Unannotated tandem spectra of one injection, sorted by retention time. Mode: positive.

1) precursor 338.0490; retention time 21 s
{179.041, 1000}, {177.043, 898}, {285.045, 201}, {71.039, 172}, {88.065, 144}, {232.044, 87}, {90.063, 43}, {230.044, 36}, {283.052, 34}, {73.035, 33}, {196.066, 33}, {105.091, 31}, {124.038, 23}

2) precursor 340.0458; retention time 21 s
{179.040, 1000}, {181.037, 332}, {177.043, 291}, {71.039, 120}, {287.043, 100}, {88.064, 85}, {285.048, 81}, {90.061, 58}, {73.035, 56}, {234.043, 50}, {105.092, 36}, {232.039, 29}

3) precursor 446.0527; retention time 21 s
{179.040, 1000}, {177.043, 705}, {285.047, 681}, {340.046, 619}, {338.050, 556}, {287.043, 455}, {181.038, 227}, {283.049, 195}, {232.043, 148}, {336.052, 98}, {88.064, 77}, {196.067, 67}, {391.056, 61}, {230.047, 61}, {446.054, 58}, {393.047, 55}, {194.068, 54}, {234.041, 53}, {71.038, 49}, {339.052, 41}, {249.067, 40}, {105.092, 38}, {444.053, 33}, {342.043, 33}, {73.035, 33}, {124.040, 27}, {90.062, 21}, {395.021, 21}

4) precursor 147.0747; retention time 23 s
{84.046, 1000}, {130.051, 834}, {147.077, 406}, {56.051, 229}, {105.995, 85}, {104.992, 61}, {101.074, 22}

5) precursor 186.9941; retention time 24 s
{104.992, 1000}, {186.995, 224}, {112.896, 167}

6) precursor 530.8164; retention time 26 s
{236.914, 1000}, {334.892, 914}, {332.897, 739}, {234.917, 729}, {136.940, 557}, {292.875, 423}, {432.871, 421}, {138.939, 413}, {284.972, 377}, {112.896, 308}, {448.973, 265}, {432.833, 220}, {268.835, 200}, {448.820, 181}, {276.899, 164}, {252.858, 145}, {316.921, 132}, {448.992, 121}, {448.805, 96}, {202.967, 81}, {294.883, 78}, {433.017, 71}, {336.023, 63}, {284.993, 58}, {212.866, 50}, {210.873, 50}, {347.126, 42}, {333.894, 42}

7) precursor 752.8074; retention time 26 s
{752.815, 1000}, {294.868, 488}, {572.821, 295}, {292.877, 294}, {474.849, 288}, {572.846, 270}, {654.822, 236}, {556.877, 226}, {556.851, 190}, {392.896, 185}, {316.928, 131}, {114.893, 92}, {480.925, 85}, {588.805, 85}, {234.915, 83}, {458.874, 82}, {398.911, 78}, {318.915, 69}, {376.863, 60}, {654.412, 60}, {218.947, 57}, {332.887, 57}, {572.930, 56}, {556.670, 55}, {554.863, 55}, {300.949, 52}, {136.939, 49}, {392.827, 46}

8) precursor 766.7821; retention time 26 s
{766.785, 1000}, {570.827, 597}, {292.875, 542}, {668.813, 440}, {586.807, 436}, {472.848, 337}, {488.826, 312}, {316.916, 291}, {414.894, 205}, {390.851, 161}, {472.883, 159}, {234.914, 143}, {308.850, 136}, {594.888, 132}, {332.899, 123}, {594.863, 99}, {406.835, 82}, {512.882, 77}, {504.818, 76}, {218.946, 68}, {136.940, 54}, {610.843, 50}, {374.884, 39}, {112.897, 39}, {570.853, 32}, {291.975, 23}, {668.407, 18}, {496.898, 15}

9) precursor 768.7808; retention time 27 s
{572.827, 1000}, {768.786, 948}, {490.826, 778}, {588.791, 488}, {294.867, 487}, {670.809, 464}, {474.852, 318}, {316.919, 297}, {308.850, 287}, {310.850, 268}, {292.871, 257}, {392.845, 255}, {318.918, 250}, {234.917, 242}, {218.938, 169}, {136.941, 169}, {300.959, 162}, {392.941, 162}, {414.908, 143}, {332.903, 128}, {472.855, 123}, {588.815, 113}, {332.806, 107}, {719.405, 94}, {114.892, 94}, {708.744, 93}, {596.855, 86}, {572.775, 84}

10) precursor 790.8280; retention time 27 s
{790.829, 1000}, {594.874, 803}, {316.920, 616}, {512.876, 586}, {610.847, 578}, {332.893, 555}, {496.900, 525}, {414.894, 488}, {692.852, 406}, {234.916, 312}, {218.943, 168}, {398.921, 168}, {136.939, 152}, {300.945, 105}, {626.827, 85}, {626.857, 41}, {528.841, 31}, {496.824, 24}, {430.875, 23}, {741.413, 22}, {414.927, 22}, {708.830, 22}, {594.926, 20}

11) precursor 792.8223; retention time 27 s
{792.825, 1000}, {612.848, 411}, {514.872, 397}, {596.873, 388}, {316.919, 368}, {332.893, 306}, {318.914, 254}, {512.873, 253}, {334.890, 251}, {496.901, 236}, {694.838, 193}, {234.917, 180}, {594.880, 157}, {414.899, 155}, {498.897, 148}, {416.910, 131}, {694.868, 126}, {300.948, 117}, {236.910, 116}, {136.938, 114}, {610.855, 106}, {218.942, 106}, {416.888, 100}, {400.918, 66}, {220.940, 56}, {398.917, 50}, {732.773, 45}, {596.908, 44}

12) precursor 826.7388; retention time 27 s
{630.795, 1000}, {826.746, 799}, {334.899, 761}, {728.793, 676}, {532.819, 559}, {548.781, 533}, {292.878, 526}, {564.923, 487}, {236.917, 368}, {450.816, 338}, {482.918, 325}, {316.923, 283}, {777.463, 254}, {668.774, 235}, {628.812, 228}, {398.919, 227}, {586.815, 220}, {532.870, 210}, {484.262, 200}, {480.924, 200}, {744.914, 186}, {218.942, 185}, {662.898, 176}, {630.839, 171}, {626.812, 171}, {332.884, 166}, {308.849, 160}, {302.952, 158}

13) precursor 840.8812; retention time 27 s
{840.884, 1000}, {562.926, 672}, {480.928, 573}, {316.919, 504}, {660.899, 484}, {578.902, 459}, {300.947, 430}, {496.898, 338}, {464.953, 313}, {742.906, 303}, {398.918, 297}, {644.756, 266}, {414.891, 211}, {546.965, 186}, {644.927, 186}, {758.861, 149}, {136.940, 141}, {546.773, 138}, {292.883, 135}, {234.917, 127}, {218.941, 117}, {332.891, 110}, {586.813, 95}, {382.942, 91}, {668.803, 89}, {742.869, 79}, {676.858, 77}, {791.961, 76}

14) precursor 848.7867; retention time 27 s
{750.802, 1000}, {292.877, 762}, {570.835, 760}, {332.893, 457}, {799.469, 443}, {668.824, 365}, {456.881, 352}, {414.892, 351}, {472.842, 324}, {390.840, 310}, {472.863, 302}, {488.823, 277}, {586.809, 266}, {848.799, 264}, {496.904, 262}, {234.915, 211}, {218.949, 209}, {578.903, 207}, {300.951, 204}, {554.875, 203}, {668.781, 203}, {799.947, 177}, {798.474, 177}, {308.849, 165}, {512.872, 160}, {488.842, 156}, {610.850, 155}, {356.856, 148}

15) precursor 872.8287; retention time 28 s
{872.828, 1000}, {316.921, 640}, {496.900, 640}, {594.872, 598}, {774.852, 512}, {578.907, 407}, {692.851, 382}, {676.872, 328}, {332.893, 231}, {414.895, 220}, {234.918, 212}, {398.917, 212}, {512.870, 212}, {480.925, 175}, {610.859, 157}, {300.953, 129}, {790.843, 119}, {218.946, 92}, {136.940, 51}, {610.830, 44}, {300.935, 35}, {742.739, 29}, {708.826, 28}, {382.945, 28}, {514.871, 24}, {780.680, 20}, {626.838, 18}, {480.900, 15}

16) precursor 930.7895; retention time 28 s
{750.807, 1000}, {832.807, 724}, {456.879, 609}, {570.835, 545}, {472.845, 496}, {316.914, 467}, {734.821, 371}, {292.877, 273}, {554.873, 269}, {652.855, 233}, {496.900, 203}, {554.850, 161}, {832.765, 132}, {930.798, 70}, {734.834, 62}, {562.921, 54}, {356.849, 43}

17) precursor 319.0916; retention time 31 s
{138.940, 1000}, {136.941, 669}, {220.941, 530}, {236.915, 373}, {218.943, 268}, {274.902, 217}, {94.932, 127}, {176.874, 103}, {234.916, 45}, {220.899, 43}, {176.941, 26}

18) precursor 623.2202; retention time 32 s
{623.220, 1000}, {425.138, 551}, {325.089, 175}, {427.135, 172}, {219.180, 122}, {409.161, 112}, {453.169, 87}, {337.085, 78}, {237.078, 55}, {525.059, 47}, {376.928, 46}, {220.176, 42}, {278.952, 34}, {388.199, 30}, {136.941, 30}, {209.195, 30}, {337.101, 28}, {219.164, 25}, {429.154, 21}, {360.942, 19}

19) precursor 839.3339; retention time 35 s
{453.167, 1000}, {425.135, 252}, {839.338, 109}

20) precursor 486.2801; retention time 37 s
{486.280, 1000}, {100.113, 306}, {293.199, 242}, {469.361, 204}, {133.087, 176}, {221.141, 105}, {469.333, 51}, {433.325, 49}

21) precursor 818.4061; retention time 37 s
{415.209, 1000}, {432.235, 479}, {387.179, 211}, {818.408, 188}, {404.208, 119}, {119.085, 102}, {281.138, 61}, {135.079, 22}

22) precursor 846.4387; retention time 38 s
{415.209, 1000}, {432.236, 406}, {846.440, 159}, {119.085, 101}, {281.137, 60}, {135.080, 28}

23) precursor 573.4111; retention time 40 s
{513.175, 1000}, {453.157, 171}, {471.177, 56}, {564.870, 33}, {556.393, 33}, {295.079, 24}, {516.515, 24}, {514.199, 24}, {124.991, 23}

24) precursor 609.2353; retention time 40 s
{195.036, 1000}, {609.236, 391}, {116.968, 86}

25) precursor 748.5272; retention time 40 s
{453.165, 1000}, {454.166, 676}, {415.212, 444}, {454.191, 202}, {416.216, 193}, {432.233, 145}, {455.169, 135}, {281.149, 127}, {547.317, 89}, {305.236, 88}, {437.195, 79}, {119.084, 69}, {731.530, 68}, {135.083, 66}, {133.088, 58}, {416.234, 52}, {433.238, 26}, {147.097, 23}, {283.174, 21}

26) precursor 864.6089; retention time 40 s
{864.614, 1000}, {437.193, 573}, {415.215, 490}, {432.237, 241}, {434.240, 171}, {454.177, 87}, {453.155, 87}, {417.215, 84}, {416.211, 83}, {205.147, 78}, {416.228, 56}, {433.240, 43}, {119.081, 30}

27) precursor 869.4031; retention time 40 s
{455.168, 1000}, {454.171, 621}, {453.168, 408}

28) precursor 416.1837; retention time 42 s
{119.086, 1000}, {120.089, 583}, {135.081, 59}, {136.084, 39}

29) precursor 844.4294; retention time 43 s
{415.210, 1000}, {432.239, 605}, {413.194, 306}, {430.219, 284}, {119.086, 158}, {844.434, 121}, {453.166, 117}, {456.169, 70}, {281.142, 55}, {454.170, 53}, {135.081, 41}, {460.265, 37}, {279.115, 33}, {430.254, 28}, {415.382, 28}, {278.148, 23}, {417.216, 22}, {412.238, 22}

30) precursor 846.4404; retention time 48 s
{415.210, 1000}, {432.237, 343}, {846.438, 116}, {119.086, 88}, {281.138, 50}, {135.080, 22}

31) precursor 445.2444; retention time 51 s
{445.250, 1000}, {59.063, 287}, {400.256, 49}, {195.040, 45}

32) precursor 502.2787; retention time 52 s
{502.280, 1000}, {415.212, 260}, {88.078, 137}, {467.359, 103}, {119.084, 85}, {299.263, 60}, {449.350, 59}, {281.139, 35}, {281.250, 35}, {135.079, 31}, {317.262, 31}, {485.361, 31}, {403.364, 28}, {59.060, 24}, {485.252, 23}, {485.387, 23}, {457.235, 22}, {297.241, 18}, {279.224, 18}, {485.416, 15}, {195.035, 15}, {88.115, 10}, {71.087, 9}, {127.111, 8}

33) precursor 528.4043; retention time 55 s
{528.409, 1000}, {511.382, 420}, {472.135, 279}, {493.380, 97}, {475.381, 91}, {415.215, 87}, {493.397, 75}, {159.141, 74}, {429.228, 50}, {100.111, 49}, {468.153, 47}, {59.051, 47}, {468.123, 37}, {327.207, 35}, {217.177, 33}, {119.083, 33}, {101.095, 30}, {471.116, 28}, {511.414, 22}, {161.115, 22}, {145.122, 20}, {115.111, 20}, {261.212, 18}, {173.156, 17}, {131.080, 15}, {472.094, 14}, {429.220, 13}, {57.077, 12}

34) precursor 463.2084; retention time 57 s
{463.212, 1000}, {59.063, 226}, {418.221, 59}, {119.087, 32}, {454.823, 30}, {422.179, 29}, {283.146, 26}, {445.318, 20}, {430.092, 19}, {147.104, 13}, {417.260, 13}, {360.030, 12}, {137.085, 11}, {421.200, 10}, {223.165, 9}, {381.118, 9}, {59.083, 8}, {136.073, 7}, {404.144, 6}, {342.018, 6}, {120.090, 5}

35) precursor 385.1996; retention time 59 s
{133.063, 1000}, {251.128, 604}, {368.273, 28}, {189.132, 27}, {59.061, 20}, {324.962, 20}

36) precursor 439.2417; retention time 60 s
{119.085, 1000}, {439.237, 719}, {261.110, 581}, {133.064, 314}, {239.147, 270}, {421.339, 213}, {256.960, 182}, {316.904, 161}, {263.122, 147}, {305.177, 136}, {422.340, 106}, {111.043, 96}, {281.242, 87}, {83.049, 83}, {240.150, 80}, {421.353, 80}, {403.325, 78}, {261.124, 73}, {195.030, 54}, {394.916, 51}, {385.302, 51}, {258.946, 42}, {135.082, 30}, {385.320, 25}, {375.321, 25}, {116.966, 25}

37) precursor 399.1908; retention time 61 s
{343.129, 1000}, {399.193, 678}, {287.064, 205}, {119.087, 179}, {227.051, 129}, {299.164, 99}, {256.968, 92}, {338.959, 70}, {175.015, 46}, {283.116, 41}, {199.068, 35}, {83.053, 29}, {235.161, 29}, {235.150, 25}

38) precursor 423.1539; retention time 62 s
{423.156, 1000}, {406.161, 120}, {350.099, 101}, {294.046, 40}, {350.113, 28}, {349.102, 14}, {176.014, 14}

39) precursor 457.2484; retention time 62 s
{457.249, 1000}, {59.063, 158}, {386.308, 97}, {440.271, 84}, {161.131, 73}, {337.204, 72}, {311.115, 66}, {180.982, 36}, {119.088, 34}, {355.230, 33}, {397.239, 31}, {133.101, 27}, {355.213, 22}, {337.233, 22}, {198.989, 17}, {83.054, 14}, {71.086, 10}, {422.347, 8}, {397.217, 8}

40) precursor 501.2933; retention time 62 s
{501.293, 1000}, {59.064, 334}

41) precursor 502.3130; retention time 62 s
{502.312, 1000}, {457.244, 188}, {161.131, 175}, {263.127, 165}, {439.247, 158}, {119.086, 118}, {439.322, 95}, {135.083, 89}, {281.141, 55}, {261.109, 49}, {119.095, 42}, {181.097, 40}, {159.121, 38}, {133.105, 38}, {281.245, 34}, {277.217, 33}, {169.119, 26}, {457.270, 21}, {59.063, 21}, {88.077, 19}, {133.066, 17}, {279.223, 17}, {261.121, 16}, {467.360, 11}, {397.209, 10}

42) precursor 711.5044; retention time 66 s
{711.509, 1000}, {703.002, 109}, {147.102, 25}

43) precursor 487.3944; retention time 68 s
{416.363, 1000}, {487.397, 754}, {434.355, 699}, {470.250, 461}, {470.400, 420}, {425.175, 266}, {452.391, 233}, {281.241, 216}, {171.140, 194}, {301.203, 179}, {195.033, 171}, {442.226, 163}, {427.021, 160}, {398.349, 154}, {169.162, 134}, {299.261, 123}, {452.380, 110}, {135.118, 90}, {119.086, 84}, {59.062, 74}, {452.366, 55}, {406.369, 52}, {405.178, 52}, {95.089, 50}, {301.224, 45}, {141.129, 38}

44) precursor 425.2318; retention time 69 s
{425.229, 1000}, {159.116, 891}, {187.112, 627}, {119.084, 345}, {231.254, 289}, {275.169, 157}, {233.113, 145}, {187.126, 130}, {157.100, 79}, {389.316, 62}, {239.148, 49}, {133.066, 36}, {59.060, 24}

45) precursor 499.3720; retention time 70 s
{499.372, 1000}, {490.859, 425}, {59.063, 192}, {373.972, 148}, {115.112, 82}, {120.094, 21}

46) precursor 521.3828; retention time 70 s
{504.233, 1000}, {504.208, 393}, {116.964, 332}, {512.872, 298}, {256.960, 281}, {221.141, 130}, {195.034, 61}

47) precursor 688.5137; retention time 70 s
{688.515, 1000}, {274.273, 281}, {671.302, 143}, {653.285, 60}, {671.502, 53}, {494.312, 45}, {159.136, 28}, {671.344, 26}, {671.399, 26}, {494.331, 23}, {184.074, 18}, {653.319, 14}, {173.157, 13}, {101.096, 7}, {145.122, 7}

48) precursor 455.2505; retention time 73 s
{59.063, 1000}, {455.249, 904}, {401.342, 119}

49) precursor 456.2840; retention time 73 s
{456.288, 1000}, {156.138, 223}, {59.063, 122}, {403.326, 99}, {421.334, 56}, {135.077, 26}, {117.093, 24}, {98.098, 16}, {60.065, 13}, {385.309, 11}

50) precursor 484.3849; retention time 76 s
{449.357, 1000}, {484.390, 987}, {467.365, 850}, {431.353, 510}, {327.201, 342}, {403.359, 276}, {467.345, 255}, {449.377, 146}, {421.366, 141}, {395.339, 137}, {431.339, 107}, {407.351, 104}, {89.062, 81}, {205.160, 74}, {413.339, 70}, {88.074, 65}

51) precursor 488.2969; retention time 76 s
{488.299, 1000}, {249.110, 626}, {415.204, 583}, {471.328, 565}, {133.061, 500}, {309.169, 275}, {471.269, 264}, {119.087, 242}, {337.178, 96}, {231.100, 79}, {291.156, 72}, {309.157, 61}, {135.080, 61}, {281.134, 58}, {277.092, 58}, {193.121, 48}, {177.123, 46}

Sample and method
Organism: Homo sapiens
This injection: clinical group: stopped therapy within 6 months due to arthralgia; method: positive mode; treatment: aromatase inhibitor therapy; time: 3 months; material: serum
Title: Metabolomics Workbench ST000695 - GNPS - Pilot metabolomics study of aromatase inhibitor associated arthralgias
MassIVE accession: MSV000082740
